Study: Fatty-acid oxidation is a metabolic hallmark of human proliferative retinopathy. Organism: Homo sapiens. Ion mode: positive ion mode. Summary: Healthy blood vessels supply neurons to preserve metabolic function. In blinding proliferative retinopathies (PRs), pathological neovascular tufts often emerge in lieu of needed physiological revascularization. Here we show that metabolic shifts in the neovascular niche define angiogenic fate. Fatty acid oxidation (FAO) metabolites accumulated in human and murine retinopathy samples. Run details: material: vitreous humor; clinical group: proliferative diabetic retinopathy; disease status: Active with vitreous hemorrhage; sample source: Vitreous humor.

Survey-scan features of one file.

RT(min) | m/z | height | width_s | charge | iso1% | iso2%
5.68 | 98.512 | 1.4e6 | 2 | - | - | -
5.68 | 342.140 | 1.2e6 | 3 | 1 | 12 | -
5.68 | 138.995 | 1.1e6 | 2 | - | - | -
5.68 | 162.076 | 9.2e5 | 3 | - | - | -
5.68 | 113.964 | 8.8e5 | 2 | - | - | -
5.68 | 203.053 | 8.0e5 | 5 | 1 | 6 | -
5.68 | 159.969 | 6.1e5 | 3 | - | - | -
5.68 | 154.990 | 5.0e5 | 2 | - | - | -
5.68 | 298.347 | 4.6e5 | 4 | 1 | 22 | -
5.68 | 180.990 | 4.3e5 | 4 | - | - | -
5.68 | 174.953 | 3.7e5 | 2 | - | - | -
5.68 | 131.930 | 3.7e5 | 2 | - | - | -
5.68 | 139.988 | 3.6e5 | 2 | - | - | -
5.68 | 202.069 | 3.0e5 | 4 | - | - | -
5.68 | 97.969 | 2.7e5 | 2 | - | - | -
5.68 | 180.087 | 2.7e5 | 3 | - | - | -
5.68 | 287.889 | 2.4e5 | 3 | - | - | -
5.68 | 130.050 | 2.2e5 | 3 | - | - | -
5.68 | 265.118 | 1.9e5 | 3 | - | - | -
5.68 | 140.996 | 1.9e5 | 2 | - | - | -
5.68 | 213.983 | 1.8e5 | 2 | - | - | -
5.68 | 143.959 | 1.8e5 | 3 | - | - | -
5.68 | 89.507 | 1.7e5 | 2 | - | - | -
5.68 | 111.020 | 1.7e5 | 4 | - | - | -
5.68 | 224.012 | 1.6e5 | 6 | - | - | -
5.68 | 147.076 | 1.6e5 | 3 | - | - | -
5.68 | 328.915 | 1.5e5 | 4 | - | - | -
5.68 | 109.022 | 1.5e5 | 6 | - | - | -
5.68 | 183.986 | 1.4e5 | 2 | - | - | -
5.68 | 141.983 | 1.2e5 | 2 | - | - | -
5.68 | 142.962 | 1.1e5 | 4 | - | - | -
5.69 | 99.080 | 3.2e5 | 18 | - | - | -
5.70 | 549.416 | 1.2e5 | 5 | 2 | 81 | -
5.71 | 299.162 | 3.5e5 | 4 | 1 | 15 | -
5.71 | 142.097 | 3.1e5 | 97 | - | - | -
5.72 | 332.331 | 1.1e6 | 6 | 1 | 23 | -
5.73 | 277.089 | 6.6e5 | 6 | - | - | -
5.73 | 414.431 | 1.8e5 | 4 | 1 | 26 | -
5.73 | 585.271 | 1.3e5 | 4 | 1 | 42 | -
5.74 | 162.019 | 1.6e5 | 5 | - | - | -
